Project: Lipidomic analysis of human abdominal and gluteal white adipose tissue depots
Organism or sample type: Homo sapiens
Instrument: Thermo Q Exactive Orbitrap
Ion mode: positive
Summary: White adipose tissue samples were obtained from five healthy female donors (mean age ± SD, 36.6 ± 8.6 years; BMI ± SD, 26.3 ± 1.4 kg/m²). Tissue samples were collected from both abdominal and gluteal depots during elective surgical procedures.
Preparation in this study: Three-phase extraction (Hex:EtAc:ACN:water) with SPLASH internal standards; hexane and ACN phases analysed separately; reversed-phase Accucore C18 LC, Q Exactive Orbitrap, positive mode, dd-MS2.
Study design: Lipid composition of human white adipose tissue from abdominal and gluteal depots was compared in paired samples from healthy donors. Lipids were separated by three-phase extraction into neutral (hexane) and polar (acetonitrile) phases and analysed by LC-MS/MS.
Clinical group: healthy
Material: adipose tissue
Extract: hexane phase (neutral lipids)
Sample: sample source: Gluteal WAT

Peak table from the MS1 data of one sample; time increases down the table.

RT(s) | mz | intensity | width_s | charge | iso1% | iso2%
332 | 481.256 | 1.2e5 | 14 | - | - | -
332 | 473.325 | 1.2e5 | 37 | - | - | -
332 | 363.228 | 1.1e5 | 276 | - | - | -
332 | 479.335 | 9.7e4 | 30 | - | - | -
332 | 441.888 | 8.1e4 | 524 | - | - | -
332 | 688.498 | 8.0e4 | 29 | - | - | -
332 | 818.724 | 6.9e4 | 32 | - | - | -
335 | 461.364 | 5.9e5 | 62 | 2 | 41 | -
335 | 259.154 | 3.5e5 | 513 | - | - | -
335 | 1080.799 | 1.9e5 | 67 | 1 | 56 | -
335 | 845.612 | 1.2e5 | 19 | - | - | -
335 | 490.375 | 9.7e4 | 97 | - | - | -
335 | 879.745 | 8.8e4 | 27 | - | - | -
335 | 257.190 | 8.0e4 | 38 | - | - | -
335 | 674.413 | 6.9e4 | 38 | - | - | -
338 | 904.694 | 4.7e5 | 56 | - | - | -
338 | 554.479 | 3.8e5 | 13 | 1 | 44 | -
338 | 659.288 | 1.2e5 | 145 | - | - | -
338 | 528.908 | 1.1e5 | 59 | - | - | -
338 | 294.241 | 1.0e5 | 94 | - | - | -
338 | 611.546 | 8.0e4 | 75 | - | - | -
338 | 385.873 | 7.8e4 | 137 | - | - | -
338 | 432.332 | 7.4e4 | 32 | - | - | -
338 | 469.393 | 7.3e4 | 291 | - | - | -
338 | 375.845 | 7.2e4 | 315 | - | - | -
338 | 285.206 | 7.0e4 | 107 | - | - | -
341 | 402.358 | 1.4e6 | 11 | - | - | -
341 | 783.575 | 9.8e5 | 8 | 1 | 49 | -
341 | 860.668 | 5.3e5 | 59 | - | - | -
341 | 301.238 | 4.4e5 | 11 | - | - | -
341 | 436.400 | 2.0e5 | 19 | - | - | -
341 | 474.380 | 1.4e5 | 113 | - | - | -
341 | 334.876 | 1.2e5 | 423 | - | - | -
341 | 862.675 | 9.2e4 | 46 | - | - | -
341 | 545.461 | 8.0e4 | 46 | - | - | -
341 | 365.278 | 7.5e4 | 19 | - | - | -
341 | 342.374 | 7.4e4 | 46 | - | - | -
341 | 667.981 | 6.9e4 | 16 | - | - | -
343 | 430.390 | 3.8e5 | 11 | - | - | -
343 | 993.750 | 1.7e5 | 65 | - | - | -
343 | 356.910 | 1.7e5 | 713 | - | - | -
343 | 371.101 | 1.4e5 | 70 | - | - | -
343 | 388.255 | 1.4e5 | 468 | - | - | -
343 | 301.293 | 1.1e5 | 513 | - | - | -
343 | 373.900 | 1.1e5 | 393 | - | - | -
343 | 476.307 | 9.6e4 | 121 | - | - | -
343 | 370.129 | 7.8e4 | 51 | - | - | -
343 | 711.597 | 7.2e4 | 46 | - | - | -
346 | 816.641 | 5.8e5 | 54 | 1 | 44 | 14
346 | 451.319 | 1.8e5 | 11 | - | - | -
346 | 792.709 | 8.1e4 | 447 | - | - | -
346 | 315.253 | 6.6e4 | 62 | - | - | -
349 | 478.179 | 2.3e5 | 56 | 1 | 38 | -
349 | 392.374 | 2.2e5 | 21 | - | - | -
349 | 298.311 | 1.7e5 | 38 | - | - | -
349 | 375.347 | 1.1e5 | 38 | - | - | -
349 | 328.358 | 8.2e4 | 305 | - | - | -
349 | 906.701 | 7.0e4 | 16 | - | - | -
351 | 772.615 | 5.2e5 | 57 | 1 | 44 | -
351 | 829.617 | 2.7e5 | 24 | 1 | 58 | -
351 | 824.662 | 2.6e5 | 24 | 1 | 51 | -
351 | 484.380 | 2.4e5 | 16 | - | - | -
351 | 427.283 | 9.6e4 | 38 | - | - | -
351 | 514.410 | 9.1e4 | 281 | - | - | -
351 | 263.237 | 8.0e4 | 193 | - | - | -
351 | 322.186 | 7.3e4 | 41 | - | - | -
354 | 386.400 | 1.3e5 | 38 | - | - | -
357 | 372.328 | 1.0e6 | 8 | 1 | 32 | -
357 | 728.589 | 5.2e5 | 51 | 1 | 40 | -
357 | 861.671 | 2.6e5 | 59 | - | - | -
357 | 405.300 | 9.0e4 | 65 | - | - | -
357 | 746.564 | 7.3e4 | 168 | - | - | -
357 | 298.246 | 5.4e4 | 22 | - | - | -
359 | 684.562 | 4.5e5 | 54 | 1 | 36 | -
359 | 331.321 | 1.6e5 | 16 | - | - | -
362 | 459.303 | 1.0e6 | 59 | 1 | 30 | -
362 | 338.342 | 7.8e5 | 11 | - | - | -
362 | 497.259 | 1.6e5 | 46 | - | - | -
362 | 519.360 | 1.5e5 | 49 | 1 | 45 | -
362 | 490.346 | 1.4e5 | 27 | - | - | -
362 | 311.258 | 7.2e4 | 54 | - | - | -
362 | 336.129 | 7.1e4 | 41 | - | - | -
365 | 504.361 | 1.4e6 | 57 | 1 | 31 | -
365 | 702.214 | 7.9e5 | 14 | 1 | 63 | 46
365 | 481.285 | 6.0e5 | 51 | 1 | 29 | -
365 | 364.358 | 1.4e5 | 24 | - | - | -
365 | 304.155 | 6.4e4 | 19 | - | - | -
368 | 457.272 | 5.0e5 | 57 | - | - | -
368 | 640.536 | 3.6e5 | 54 | 1 | 49 | -
370 | 454.463 | 8.7e4 | 30 | - | - | -
376 | 376.315 | 3.0e5 | 11 | 2 | 64 | -
376 | 458.276 | 1.6e5 | 51 | - | - | -
376 | 354.301 | 1.4e5 | 16 | - | - | -
376 | 437.436 | 7.7e4 | 19 | - | - | -
376 | 500.395 | 6.0e4 | 80 | - | - | -
378 | 464.374 | 1.4e6 | 57 | 1 | 33 | 5
378 | 801.554 | 3.8e5 | 11 | - | - | -
378 | 596.510 | 3.5e5 | 54 | 1 | 44 | -
378 | 751.623 | 1.9e5 | 27 | - | - | -
378 | 520.334 | 6.5e4 | 30 | - | - | -
